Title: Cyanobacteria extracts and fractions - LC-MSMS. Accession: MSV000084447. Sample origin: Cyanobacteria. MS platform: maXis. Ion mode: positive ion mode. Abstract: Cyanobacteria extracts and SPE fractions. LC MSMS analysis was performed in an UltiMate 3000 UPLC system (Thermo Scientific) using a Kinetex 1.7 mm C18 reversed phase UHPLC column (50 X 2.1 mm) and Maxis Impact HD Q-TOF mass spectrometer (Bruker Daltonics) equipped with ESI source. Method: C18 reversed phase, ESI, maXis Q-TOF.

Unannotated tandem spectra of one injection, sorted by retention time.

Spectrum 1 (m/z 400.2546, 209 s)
"mz","INTENSITY"
"114.102","1000"
"115.106","67"
"138.069","162"
"154.101","188"
"170.098","396"
"171.101","33"
"186.130","82"
"188.034","691"
"189.037","79"
"205.062","135"
"260.151","36"

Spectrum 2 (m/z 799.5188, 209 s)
"mz","INTENSITY"
"114.102","1000"
"115.106","118"
"154.101","50"
"170.098","77"
"188.034","315"
"189.037","46"
"205.062","730"
"206.065","96"
"207.057","35"
"241.176","60"
"356.170","35"
"374.183","163"
"375.185","41"
"464.233","50"
"496.260","165"
"497.261","51"
"559.328","320"
"560.331","125"
"561.328","35"
"767.493","769"
"768.496","422"
"769.493","99"
"770.496","43"
"799.516","441"

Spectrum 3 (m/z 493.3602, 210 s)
"mz","INTENSITY"
"91.028","86"
"99.053","105"
"105.044","193"
"109.037","103"
"109.076","84"
"112.052","102"
"116.044","488"
"119.062","129"
"140.085","106"
"142.097","115"
"147.059","92"
"150.068","479"
"151.073","88"
"151.099","79"
"158.060","513"
"161.113","129"
"167.061","101"
"170.079","244"
"173.146","92"
"177.143","107"
"185.075","94"
"187.093","96"
"197.115","83"
"203.125","118"
"215.101","83"
"245.133","94"
"250.107","113"
"274.133","93"
"295.149","81"
"373.152","89"
"414.215","106"
"418.289","311"
"477.365","523"
"490.262","136"
"491.233","112"
"493.359","1000"

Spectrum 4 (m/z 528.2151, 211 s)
"mz","INTENSITY"
"114.066","471"
"120.055","197"
"142.064","890"
"167.062","164"
"170.076","1000"
"171.080","128"
"185.073","300"
"187.104","118"
"215.101","542"
"220.117","121"
"226.140","310"
"227.986","823"
"228.990","105"
"229.985","957"
"230.987","114"
"238.103","96"
"243.098","203"
"252.158","98"
"254.136","194"
"280.152","99"
"298.165","438"
"308.150","595"
"326.160","291"
"328.193","227"
"366.204","143"
"371.721","158"
"373.068","175"
"375.067","137"
"376.714","484"
"377.216","210"
"385.718","210"
"386.221","115"
"410.232","97"
"439.246","163"
"468.258","195"
"512.282","203"

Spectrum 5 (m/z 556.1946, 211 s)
"mz","INTENSITY"
"227.987","455"
"228.989","54"
"229.984","477"
"273.112","95"
"282.118","56"
"295.127","69"
"304.131","72"
"333.143","101"
"347.142","68"
"355.158","93"
"355.658","67"
"369.155","89"
"378.160","126"
"382.662","63"
"386.032","260"
"387.034","63"
"388.030","241"
"389.032","65"
"476.141","49"
"496.656","58"
"497.654","67"
"507.222","158"
"524.177","69"
"525.173","94"
"525.678","49"
"533.183","127"
"533.682","78"
"534.182","126"
"534.683","67"
"545.240","170"
"546.190","121"
"546.236","52"
"546.693","63"
"547.189","140"
"547.690","86"
"556.194","1000"

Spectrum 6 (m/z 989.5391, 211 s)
"mz","INTENSITY"
"120.059","9"
"140.084","9"
"150.068","68"
"187.111","9"
"215.102","59"
"243.098","143"
"244.101","13"
"251.128","22"
"268.115","29"
"271.155","17"
"295.154","29"
"308.123","10"
"326.142","17"
"336.179","13"
"354.189","11"
"386.202","59"
"387.201","10"
"409.204","16"
"419.219","9"
"420.185","292"
"421.190","69"
"422.185","11"
"437.236","40"
"439.260","11"
"467.280","11"
"503.220","29"
"556.195","10"
"731.399","20"
"804.397","11"
"830.434","12"
"971.540","20"
"972.528","12"
"973.508","53"
"974.514","33"
"975.510","15"
"989.539","1000"

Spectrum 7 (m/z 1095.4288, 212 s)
"mz","INTENSITY"
"150.069","58"
"197.110","30"
"297.167","52"
"308.151","63"
"386.199","119"
"467.242","35"
"1051.407","31"
"1093.430","946"
"1095.431","1000"

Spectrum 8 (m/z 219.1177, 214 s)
"mz","INTENSITY"
"62.026","37"
"70.950","66"
"73.992","148"
"84.930","30"
"86.067","1000"
"87.070","48"
"88.010","38"
"105.042","38"
"107.059","36"
"107.984","34"
"112.050","66"
"115.977","36"
"130.062","154"

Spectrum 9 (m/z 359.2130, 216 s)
"mz","INTENSITY"
"67.023","35"
"81.039","31"
"91.026","62"
"105.043","142"
"106.050","32"
"109.075","1000"
"110.078","38"
"119.059","40"
"121.040","40"
"127.090","38"
"128.039","67"
"129.043","34"
"131.061","58"
"133.077","133"
"137.072","88"
"143.063","81"
"145.077","34"
"146.049","126"
"157.082","73"
"161.076","260"
"170.078","33"
"171.061","36"
"174.050","48"
"189.071","141"
"197.109","87"
"198.108","46"
"227.126","30"
"278.179","49"
"285.138","34"
"357.192","51"
"359.208","151"

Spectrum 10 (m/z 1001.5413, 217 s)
"mz","INTENSITY"
"140.084","189"
"150.069","108"
"168.082","422"
"169.085","50"
"187.104","35"
"215.102","66"
"243.098","158"
"251.125","266"
"252.129","38"
"295.155","74"
"308.118","33"
"334.167","1000"
"335.169","190"
"336.174","49"
"350.200","30"
"352.177","49"
"356.189","75"
"419.260","46"
"420.186","464"
"421.189","124"
"447.256","596"
"448.257","178"
"533.275","112"
"534.273","30"
"650.355","44"
"689.364","34"
"715.387","60"
"716.384","38"
"733.395","112"
"734.397","61"
"884.455","32"
"983.530","154"
"984.530","87"
"985.536","30"

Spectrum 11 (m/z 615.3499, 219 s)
"mz","INTENSITY"
"70.033","162"
"120.055","98"
"140.084","1000"
"141.089","132"
"150.069","500"
"151.076","115"
"168.082","951"
"169.087","129"
"197.109","295"
"208.077","65"
"215.101","68"
"223.126","136"
"229.984","75"
"230.064","79"
"231.100","68"
"241.140","60"
"251.124","139"
"252.132","62"
"297.168","278"
"309.156","131"
"325.142","59"
"334.166","168"
"360.716","63"
"436.243","136"
"449.260","74"
"453.269","63"
"499.212","113"
"499.716","65"
"500.223","61"
"522.788","112"
"523.296","111"
"541.816","118"
"598.329","78"
"606.778","58"
"613.385","65"
"615.346","224"

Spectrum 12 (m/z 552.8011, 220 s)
"mz","INTENSITY"
"70.034","111"
"136.089","174"
"140.084","1000"
"141.087","91"
"150.070","585"
"151.073","47"
"153.118","63"
"168.082","891"
"169.085","101"
"181.114","379"
"182.118","53"
"186.094","117"
"186.131","102"
"192.085","46"
"209.111","158"
"223.127","96"
"241.139","62"
"251.125","208"
"264.156","77"
"274.132","137"
"295.154","147"
"334.167","207"
"352.179","72"
"357.706","52"
"408.241","68"
"415.236","81"
"415.739","50"
"417.207","397"
"418.210","98"
"435.219","109"
"436.239","222"
"437.241","71"
"450.261","112"
"450.765","72"
"451.256","101"
"529.278","46"
